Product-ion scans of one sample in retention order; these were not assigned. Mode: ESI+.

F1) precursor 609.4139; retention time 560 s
81.0280:3
99.0801:3
117.0890:6
157.1047:4
175.1304:3
186.1251:5
215.1437:5
233.1753:3
244.1679:4
247.8293:4
248.1652:3
267.1771:4
273.1872:5
302.2093:5
305.8690:2
389.2516:2
409.2675:3
438.2921:3
447.2880:3
505.3336:4
563.3768:3
609.4130:100

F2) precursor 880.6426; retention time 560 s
87.0414:29
99.0796:30
101.0951:29
108.0843:32
115.0726:21
117.0896:80
157.1199:30
159.1369:17
166.1236:9
175.1313:100
195.1442:8
204.1511:19
233.1745:57
234.1786:8
262.1974:31
291.2140:23
320.2424:14
329.2446:11
337.1047:7
349.2549:16
367.2636:7
523.3836:7

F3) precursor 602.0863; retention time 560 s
81.0302:61
99.0785:54
117.0920:100
157.0981:41
157.1175:44
175.1336:89
186.1223:79
215.1460:59
233.1750:49
244.1671:45
247.8364:49
248.1625:51
302.2039:45
380.2563:45
389.2489:71
438.2878:51
445.2781:38
447.2869:62
467.3113:78
496.3302:74
505.3371:79
599.3931:43

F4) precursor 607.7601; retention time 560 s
81.0291:64
87.0432:49
115.0765:35
117.0910:86
157.1177:37
175.1286:72
186.1225:79
206.1365:35
215.1469:100
247.8271:97
267.1782:73
273.1869:55
305.8715:87
306.2043:37
325.2208:33
380.2485:59
389.2574:84
390.2488:45
447.2967:89
563.3719:78
564.3746:45
605.4026:40

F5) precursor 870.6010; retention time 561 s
87.0423:46
117.0907:9
157.1185:12
459.2148:14
461.2378:15
533.2525:63
534.2576:20
592.2657:28
593.2766:100
594.2740:35
595.2762:9
692.6537:23
693.6569:12
710.6710:29
711.6633:21
849.5745:14
850.0743:19
850.5836:13
867.6199:12
868.1377:9
868.6260:10
870.6064:67

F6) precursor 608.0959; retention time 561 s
81.0323:29
117.0903:25
157.1015:31
175.1280:40
186.1203:80
228.8192:32
233.1740:32
244.1662:33
247.8284:47
267.1777:100
273.1922:29
286.8611:34
302.7083:28
389.2495:30
409.2705:52
438.2931:27
447.2944:82
467.3093:26
505.3353:53
563.3732:39
602.7411:26
605.4012:32

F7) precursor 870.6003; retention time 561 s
81.0288:11
87.0424:49
99.0777:9
203.1265:12
280.2597:11
459.2156:9
461.2322:9
533.2532:46
534.2546:30
592.2664:17
593.2713:87
594.2770:37
674.6431:8
692.6566:16
710.6635:30
711.6727:11
849.5713:10
850.0828:23
867.6184:15
868.1429:9
868.6217:11
870.6024:100

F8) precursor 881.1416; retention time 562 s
87.0425:49
99.0788:23
101.0941:35
108.0842:48
115.0735:37
117.0896:100
137.1051:26
157.1220:52
159.1343:39
166.1272:21
175.1324:94
176.1311:13
204.1547:28
233.1742:98
262.1938:26
291.2169:52
292.2197:13
320.2357:13
349.2562:34
367.2671:13
425.3092:13
483.3586:13

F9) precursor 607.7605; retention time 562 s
81.0299:28
115.0766:26
117.0910:69
157.1221:22
175.1330:43
186.1281:35
215.1424:30
233.1703:30
244.1661:24
247.8291:100
267.1786:43
273.1840:37
302.2087:22
305.8721:27
313.1999:25
331.2103:27
389.2474:28
409.2608:23
438.2889:25
447.2944:66
505.3241:29
563.3790:45

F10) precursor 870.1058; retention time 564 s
87.0438:48
117.0883:13
157.1183:7
203.1273:10
280.2621:8
459.2211:12
460.2248:13
505.2234:12
533.2564:78
534.2538:23
592.2739:20
593.2737:100
594.2800:41
692.6581:11
710.6664:16
711.6635:11
849.5710:21
850.0850:14
850.5662:11
866.5826:8
867.6215:12
870.1026:72

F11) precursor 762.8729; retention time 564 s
81.0302:20
99.0787:35
101.0703:42
101.0951:19
117.0890:25
157.1175:26
233.1749:30
363.9184:25
389.2540:23
438.2938:29
438.7863:15
447.2930:46
467.3043:24
496.3321:32
505.3281:20
554.3705:26
563.3712:16
621.4178:29
679.4576:28
737.5032:32
738.5013:16
762.8747:100

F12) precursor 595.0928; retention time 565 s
87.0419:37
99.0785:29
108.0847:85
117.0890:100
118.0926:23
137.1049:38
157.1193:18
166.1273:43
175.1310:26
195.8041:20
215.1506:47
233.1758:48
244.1632:21
264.2702:32
265.2664:19
273.1870:17
310.3135:52
311.3092:18
389.2485:32
447.2889:54
563.3734:26
576.5823:30

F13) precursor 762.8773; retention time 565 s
101.0680:39
117.0899:27
157.1211:19
175.1320:28
267.1802:32
313.1973:20
389.2504:26
409.2733:25
438.2896:32
447.2975:23
466.2956:21
467.3224:31
496.3275:32
505.3308:19
525.3490:44
525.8544:20
554.8755:22
563.3760:20
621.4218:28
679.4606:25
737.5057:38
762.8795:100

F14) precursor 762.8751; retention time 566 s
87.0409:18
101.0678:23
117.0899:48
157.1197:26
175.1347:21
409.2677:21
438.2882:17
438.7908:16
447.2938:39
467.3092:30
505.3351:24
525.3411:19
554.3710:17
554.8724:16
563.3787:22
612.4128:18
621.4181:27
679.4571:27
680.4655:22
737.5007:38
738.5042:26
762.8773:100

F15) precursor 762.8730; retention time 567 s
99.0786:21
101.0702:43
101.0945:19
117.0907:49
157.1208:23
175.1321:29
186.1234:23
389.2443:22
409.2659:34
438.2858:47
447.2977:31
467.3082:38
496.3251:34
525.3541:36
563.3761:29
621.4214:26
679.4638:25
737.5007:51
757.2132:23
759.5695:20
761.2198:25
762.8778:100

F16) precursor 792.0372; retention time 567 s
99.0789:17
101.0919:10
157.1224:22
175.1350:8
177.1188:13
195.1628:7
206.1424:8
215.1723:8
235.1627:8
264.1781:9
322.2211:8
351.7447:7
407.2957:8
585.3997:8
747.4968:11
768.5270:8
788.0419:8
789.0576:31
789.5584:33
790.0468:7
790.5139:8
792.0345:100

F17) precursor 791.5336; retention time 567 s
81.0303:15
99.0790:7
117.0882:11
157.1213:10
158.1221:6
175.1316:8
206.1391:5
215.1658:6
291.2219:6
389.2184:5
406.8106:6
411.2651:6
545.3585:5
621.4099:5
739.4941:8
769.0401:8
787.5488:7
788.0358:8
788.5407:11
789.0560:28
789.5475:33
791.5339:100

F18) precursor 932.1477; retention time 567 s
101.0694:6
117.0897:4
166.9838:3
244.1638:3
337.1040:5
365.1293:3
389.2491:3
621.4182:6
764.5246:4
795.5250:3
795.5422:4
841.5751:4
864.9030:3
903.1260:5
928.1417:5
928.6581:3
929.0984:3
929.1753:18
929.6688:16
930.1521:9
930.6320:20
932.1469:100

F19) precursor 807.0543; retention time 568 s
81.0305:5
87.0449:8
101.0917:4
117.0875:10
157.1211:8
175.1331:6
200.1225:6
233.1732:5
244.1650:4
302.1205:4
309.2830:6
322.2270:4
329.8732:4
337.1028:5
643.4554:5
737.5129:4
803.6187:5
804.0802:13
804.5789:19
805.0769:12
805.5240:9
807.0579:100

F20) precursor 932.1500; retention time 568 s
81.0278:3
117.0918:9
175.1281:2
177.1384:3
186.1269:3
273.1862:3
389.2531:2
505.3342:3
563.3818:3
621.4174:4
679.4494:4
737.5057:3
738.5156:3
795.5449:5
928.6472:6
929.1661:14
929.5944:2
929.6744:16
930.0064:3
930.1705:11
930.6456:16
932.1476:100

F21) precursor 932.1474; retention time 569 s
117.0918:4
175.1300:3
273.1862:2
331.2358:3
389.2515:5
448.2859:2
503.3163:2
505.3332:3
563.3704:2
621.4120:2
677.4465:2
737.4945:3
795.5537:3
853.5801:2
911.5927:2
928.1385:2
928.6367:2
929.1758:21
929.6695:19
930.1753:11
930.6450:18
932.1491:100

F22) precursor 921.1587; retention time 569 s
99.0803:34
117.0896:86
175.1310:64
186.1230:24
215.1434:26
233.1748:46
244.1656:35
273.1886:42
321.9243:34
331.2275:36
505.3311:31
563.3736:26
565.9620:24
677.9764:100
679.4623:37
737.5068:34
789.9865:71
795.5466:36
916.6097:29
917.1292:50
917.6237:30
918.1330:23

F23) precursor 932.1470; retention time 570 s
99.0798:2
117.0897:4
175.1316:2
291.2112:2
447.2942:3
505.3287:3
563.3776:3
621.4203:4
679.4623:3
737.5014:3
795.5419:3
853.5865:3
854.5878:2
911.6208:2
912.6226:2
928.1649:2
928.6528:2
929.1656:18
929.6687:20
930.1737:15
930.6324:17
932.1467:100

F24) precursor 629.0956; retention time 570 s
81.0292:5
99.0797:4
115.0713:5
117.0894:5
175.1319:5
215.1478:6
233.1705:3
247.1564:2
247.8309:10
267.1804:4
273.1832:2
286.8600:2
302.2056:3
331.2145:2
363.9136:3
364.2422:2
371.2363:2
389.2493:4
447.2967:7
448.3008:4
627.4470:4
629.0962:100

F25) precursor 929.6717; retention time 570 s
81.0297:8
117.0906:31
175.1326:15
233.1735:8
447.2925:16
505.3381:15
563.3798:26
564.3777:8
619.4055:8
621.4158:10
622.4187:8
679.4565:15
680.4653:10
737.5028:19
795.5477:18
851.5698:8
921.1606:8
926.6953:10
927.2128:9
927.6711:8
928.1519:13
929.6743:100

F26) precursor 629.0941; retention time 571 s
81.0293:5
99.0794:2
117.0896:7
175.1297:2
215.1463:4
233.1712:3
244.1637:3
247.8287:2
248.1647:2
267.1797:3
273.1866:2
305.8709:3
307.2625:2
351.2267:2
380.2482:2
380.7433:2
389.2510:3
505.3270:2
525.3523:2
563.3744:2
621.4252:3
629.0940:100

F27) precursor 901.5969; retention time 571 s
81.0284:2
87.0428:12
117.0899:3
175.1314:2
203.1267:3
229.1422:3
287.1860:2
371.2455:2
563.3840:2
737.4965:2
841.9064:2
850.0825:2
878.5936:11
879.0993:7
879.5942:2
881.5753:2
897.6619:2
898.1431:2
898.9321:2
899.1203:27
899.6211:28
901.5981:100

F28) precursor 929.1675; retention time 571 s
81.0313:8
99.0786:14
115.0741:11
117.0906:24
175.1338:11
233.1653:8
313.1970:9
389.2541:11
447.2988:9
505.3279:11
563.3840:12
564.3860:10
621.4180:11
679.4568:18
737.5041:18
795.5396:14
853.5807:22
854.5912:9
911.6284:10
926.6914:11
927.1971:15
929.1693:100

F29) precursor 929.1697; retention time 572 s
81.0295:6
99.0806:8
117.0918:9
175.1294:5
233.1723:7
244.1659:7
273.1856:5
389.2490:6
447.2914:9
505.3362:11
563.3736:10
621.4214:14
679.4614:18
680.4614:6
737.4978:16
738.5101:6
795.5453:14
853.5805:8
920.6530:9
926.6857:12
927.1863:8
929.1689:100

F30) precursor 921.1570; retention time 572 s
99.0786:50
101.0945:33
117.0898:100
157.1213:50
175.1319:94
215.1447:63
233.1729:65
244.1644:57
273.1863:50
302.2083:47
331.2292:44
389.2659:38
447.2940:37
505.3271:29
563.3804:41
621.4178:53
679.4581:37
737.5037:40
795.5438:33
916.6263:36
917.1263:84
917.6258:39

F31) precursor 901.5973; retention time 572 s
81.0305:4
87.0429:21
175.1336:4
203.1272:4
233.1749:3
287.1840:2
417.2450:2
475.2852:3
533.3314:3
849.5812:3
878.6030:8
879.0953:9
879.6022:9
880.0988:5
897.6266:3
898.1516:2
899.1281:30
899.4630:2
899.6196:35
899.9383:4
900.0595:3
901.5992:100

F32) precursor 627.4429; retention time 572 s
81.0304:48
99.0789:63
101.0945:35
117.0905:100
175.1308:66
186.1262:54
215.1444:58
244.1645:67
247.8290:51
267.1780:41
273.1834:58
305.8689:42
306.2062:40
325.2101:36
380.2479:35
389.2478:56
409.2633:42
447.2892:36
505.3280:71
563.3807:42
621.4177:96
627.4446:64

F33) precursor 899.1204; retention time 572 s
87.0418:52
99.0795:10
101.0920:9
117.0885:15
200.1223:7
203.1265:14
261.1664:7
533.3278:8
841.5695:13
841.9272:13
842.2589:11
849.5746:8
878.5917:24
879.0934:19
879.6076:14
880.1141:7
894.6816:8
895.5998:9
895.7007:9
896.6398:11
897.1476:29
899.1245:100

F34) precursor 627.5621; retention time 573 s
81.0445:54
99.0987:32
117.1129:38
175.1663:48
186.1583:84
215.1839:47
233.2181:48
247.8740:100
267.2269:63
273.2347:62
302.7721:30
305.9298:31
325.2706:31
380.8187:42
389.3252:59
438.3696:45
447.3737:53
505.4316:74
506.4311:31
525.4498:52
563.4802:40
621.5385:82

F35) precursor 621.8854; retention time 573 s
81.0451:31
99.0985:52
115.0941:28
117.1128:100
175.1646:31
186.1593:38
215.1839:32
233.2169:38
244.2159:29
247.8769:46
248.2078:33
267.2248:25
302.2652:43
389.3237:29
409.3435:27
447.3738:25
467.3962:35
505.4378:23
563.4825:32
618.8649:37
619.4804:92
619.5374:55

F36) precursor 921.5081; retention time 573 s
99.1175:34
101.1328:36
115.1178:27
117.1339:100
157.1803:32
175.1985:74
215.2262:55
233.2618:45
244.2577:74
273.2891:69
302.3215:43
331.3522:35
389.4012:31
447.4646:27
505.5280:34
563.5933:37
621.6516:30
679.7179:39
737.7831:33
795.8452:28
917.4725:55
917.9785:43

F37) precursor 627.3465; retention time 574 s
99.1184:51
117.1341:64
175.1987:70
186.1953:66
233.2634:34
244.2600:33
247.9226:100
248.2631:36
267.2832:38
305.9872:94
306.3187:39
325.3451:44
331.3358:36
371.3795:36
389.3947:45
409.4222:51
438.4601:46
447.4611:51
505.5216:65
563.5887:64
621.6520:82
625.7390:36

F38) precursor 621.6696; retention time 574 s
81.0596:59
99.1157:53
115.1190:43
117.1336:85
175.1974:75
186.1961:62
233.2624:55
247.9240:100
248.2594:45
273.2897:59
305.9875:54
351.3594:42
380.3952:45
389.3955:81
409.4206:71
447.4645:69
467.4850:62
505.5278:48
618.9806:43
619.3145:53
619.6047:92
619.6719:57

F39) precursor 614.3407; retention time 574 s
87.0748:35
99.1174:23
108.1251:64
115.1173:29
117.1330:100
135.1527:22
137.1597:42
157.1786:23
166.1869:41
175.1983:54
186.1930:53
195.2189:28
195.8780:50
206.2221:25
215.2285:40
233.2644:21
389.3937:32
447.4572:33
505.5238:37
563.5879:29
611.6111:27
612.6353:33

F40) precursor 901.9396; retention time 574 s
81.0611:2
87.0762:13
99.1199:2
101.1315:2
145.1420:2
175.2014:3
203.2040:2
258.2632:3
345.3527:2
475.4665:2
533.5286:2
765.7842:2
841.9069:3
842.2358:3
849.8940:4
850.4050:2
878.9327:7
879.4313:6
879.9362:2
899.4598:20
899.9617:28
901.9450:100

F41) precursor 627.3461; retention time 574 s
81.0599:54
99.1159:68
117.1334:77
175.1981:68
186.1951:71
215.2255:46
233.2640:61
247.9215:100
267.2780:85
273.2922:45
286.9659:41
302.3225:48
305.9878:52
325.3451:42
331.3329:45
389.4030:73
409.4186:40
447.4643:84
505.5261:52
563.5916:61
621.6550:61
622.6581:46

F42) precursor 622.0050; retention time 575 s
81.0604:80
99.1164:36
117.1341:100
175.1993:56
186.1932:65
215.2252:57
233.2634:54
244.2570:46
247.9238:81
267.2780:50
331.3369:47
351.3612:42
380.3859:37
389.4002:68
409.4229:65
447.4597:83
496.5161:44
505.5268:64
563.5887:56
619.3134:37
619.6021:81
619.6493:42

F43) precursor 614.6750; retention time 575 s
81.0596:29
87.0759:43
99.1168:41
108.1270:58
117.1359:91
137.1555:42
157.1629:27
157.1815:31
166.1913:38
175.1998:100
186.1938:34
195.2207:49
195.8771:39
215.2291:53
233.2618:54
291.3296:35
389.3973:28
447.4586:47
505.5220:29
563.5933:36
611.6254:70
612.1314:32

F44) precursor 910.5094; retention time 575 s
87.0773:32
99.1175:52
101.1325:25
108.1263:36
115.1187:38
117.1332:100
118.1381:15
137.1573:13
159.1974:16
166.1881:12
175.1980:72
204.2309:16
224.2540:13
233.2630:99
233.7607:21
234.2679:14
262.2951:18
291.3274:31
292.3287:13
320.3619:14
349.3928:29
378.4241:21

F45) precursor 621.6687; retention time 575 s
81.0596:64
99.1176:51
117.1333:92
175.1994:71
186.1936:64
215.2262:67
233.2641:71
244.2583:57
247.9238:100
267.2802:87
273.2929:71
380.3927:45
389.3974:82
409.4217:51
438.4548:80
438.9553:45
447.4616:59
467.4888:61
563.5944:51
618.9782:42
619.6012:63
619.6558:43

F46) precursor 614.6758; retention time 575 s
87.0763:34
99.1157:22
108.1248:75
115.1181:18
117.1343:100
137.1583:55
157.1804:39
166.1898:23
175.1983:55
176.8584:28
186.1917:22
195.8780:20
196.2137:29
215.2327:51
233.2622:35
273.2910:27
389.3977:26
447.4622:28
563.5941:17
611.6174:21
612.1284:27
612.6348:25

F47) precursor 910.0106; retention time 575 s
87.0756:58
99.1173:55
108.1252:36
115.1190:37
117.1336:82
133.1359:18
157.1827:30
159.2008:18
175.1984:100
204.2337:30
231.2461:17
233.2628:96
262.2961:42
291.3276:66
291.8253:16
300.3355:20
320.3607:33
320.8567:16
349.3901:17
597.6440:16
599.6586:17
908.0228:16

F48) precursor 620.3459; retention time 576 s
81.0604:48
117.1347:100
157.1665:36
175.1985:31
186.1942:45
215.2281:46
233.2590:35
247.9217:87
248.2603:41
267.2809:39
273.2891:44
302.3182:43
331.3332:29
380.3862:29
389.3989:48
409.4180:45
438.4527:72
447.4645:47
467.4883:53
496.5181:32
505.5237:40
506.5350:28

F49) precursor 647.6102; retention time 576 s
280.9657:2
286.9737:2
331.3374:2
337.1777:4
337.2321:100
338.2356:7
629.3474:3
644.6664:2
644.7251:3
645.6706:4
645.7098:3
645.7928:2
647.6095:45

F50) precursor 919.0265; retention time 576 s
87.0751:32
99.1151:39
101.1328:33
117.1344:100
157.1814:31
175.1979:59
186.1934:26
233.2627:42
244.2575:50
273.2897:53
302.3218:56
331.3518:41
389.4024:36
447.4599:32
505.5287:48
563.5917:37
621.6538:45
679.7189:56
737.7794:50
795.8442:32
916.9697:63
917.4734:63

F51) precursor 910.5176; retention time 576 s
87.0744:33
99.1151:40
101.1323:20
108.1255:27
115.1188:55
117.1349:94
157.1802:62
159.1962:25
175.1985:100
176.2008:21
195.2207:32
204.2297:29
215.2450:31
231.2478:17
233.2616:72
262.2950:85
291.3246:38
349.3885:24
378.4328:19
407.4490:23
541.5963:17
907.9470:22

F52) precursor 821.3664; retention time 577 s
81.0608:12
99.1161:7
115.1186:10
175.2003:12
206.2128:9
217.1835:12
293.3112:8
337.2302:17
366.2767:10
380.4014:7
764.4708:25
764.8153:19
765.0217:8
765.1611:9
765.4821:13
766.1570:9
798.3352:11
813.8822:10
818.3746:29
818.8864:55
819.3948:21
821.3687:100

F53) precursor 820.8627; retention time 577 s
99.1172:8
101.1313:4
115.1204:5
117.1344:7
157.1765:4
175.2029:8
233.2669:5
337.2289:6
764.4816:21
764.8184:22
765.1472:18
765.4805:15
797.8573:5
798.3494:6
816.3749:4
816.8870:5
817.3759:4
817.8628:6
817.9252:7
818.3923:30
818.8892:39
820.8652:100

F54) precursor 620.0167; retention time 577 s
81.0610:67
117.1341:83
175.1979:87
186.1956:48
215.2271:47
233.2617:47
244.2601:56
247.9220:85
248.2556:68
267.2804:65
273.2928:57
331.3483:50
380.3907:50
389.3989:77
409.4234:100
409.9258:42
438.4562:66
438.9554:43
447.4635:80
467.9940:55
505.5266:87
563.5917:42

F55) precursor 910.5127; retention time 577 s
87.0747:28
99.1176:19
101.1328:31
108.1251:15
115.1202:12
117.1348:100
137.1568:16
159.1970:16
175.1988:34
204.2291:14
233.2635:41
233.7644:13
234.2649:9
262.2953:32
291.3310:16
300.3387:9
320.3549:11
337.2387:9
349.3884:24
407.4468:9
416.4643:10
649.6594:13

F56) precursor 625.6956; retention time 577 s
81.0607:61
117.1339:95
186.1938:90
215.2232:36
244.2551:50
247.9243:96
248.2581:48
267.2779:63
273.2910:53
305.9867:54
331.3336:36
380.3883:52
380.8938:39
389.3965:52
409.4228:44
409.9267:62
438.4526:46
447.4625:84
496.5196:36
505.5265:87
563.5873:53
621.6525:100

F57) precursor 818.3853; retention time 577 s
87.0750:14
99.1169:41
117.1328:28
186.1938:12
235.2527:14
261.8055:16
337.2332:16
485.5430:12
512.2123:12
764.4833:45
764.8126:52
765.1440:34
765.5098:22
792.8328:14
797.8520:32
799.3692:14
814.8383:63
815.3469:68
815.8656:100
816.3700:61
816.8851:44
818.3857:53

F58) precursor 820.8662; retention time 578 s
87.0744:4
117.1345:8
157.1813:11
175.1970:8
233.2616:9
235.2499:5
235.7456:4
273.3084:5
337.2292:4
764.4812:15
764.8098:12
765.1459:15
765.4855:7
797.8596:9
798.3542:7
816.3772:4
816.8754:8
817.3721:8
817.8732:5
818.3892:43
818.8901:36
820.8667:100

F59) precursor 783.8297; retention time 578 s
81.0635:6
87.0754:18
99.1159:9
166.1916:6
229.2298:6
422.1158:7
467.4764:6
496.5186:12
525.5473:10
563.5903:8
612.6388:9
613.6554:6
737.8035:6
779.8028:10
779.8420:8
780.5196:8
781.3510:8
781.5013:10
781.8459:27
781.9495:8
782.1702:18
783.8391:100

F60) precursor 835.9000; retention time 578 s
87.0758:10
99.1171:15
117.1326:26
175.1994:20
273.2909:11
325.3441:14
438.4517:19
467.4821:12
497.0314:13
525.5562:15
563.5878:10
583.6153:11
612.6485:10
621.6720:10
737.7809:12
783.1491:11
784.1512:14
795.8472:16
833.4099:15
833.9109:13
833.9571:17
835.8921:100

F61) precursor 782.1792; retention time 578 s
81.0611:56
87.0765:87
117.1329:62
200.1947:48
233.2655:42
244.2583:39
337.1518:35
365.2810:48
371.3764:39
447.4764:34
524.5443:41
525.5519:54
603.6311:40
619.6392:35
737.7851:38
769.8342:38
778.8259:70
779.2789:58
779.8369:50
779.9179:63
780.1951:66
782.1770:100

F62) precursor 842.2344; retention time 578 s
87.0740:10
99.1174:5
175.1962:5
229.2343:5
233.2709:5
244.2540:5
337.2292:5
338.2357:5
438.4531:4
467.4858:8
467.9902:6
505.5232:7
563.5966:7
642.1762:5
783.8303:6
784.1625:6
784.4913:5
795.8514:6
839.9652:5
840.2464:13
840.5875:28
842.2333:100

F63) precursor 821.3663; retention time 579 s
99.1168:6
157.1795:15
217.2649:4
235.2518:4
264.2833:4
337.2328:12
380.4180:5
596.1290:5
764.4888:7
764.8117:20
765.1533:13
765.4937:12
783.5073:4
797.7456:4
797.8653:9
798.3602:5
816.8718:6
817.1976:4
818.3895:36
818.8858:29
819.3885:13
821.3658:100

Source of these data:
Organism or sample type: Homo sapiens
Instrument: maXis
Sample: material: feces
Title: Danone fermentation study
Tags: fecal, fermentation, fermented foods
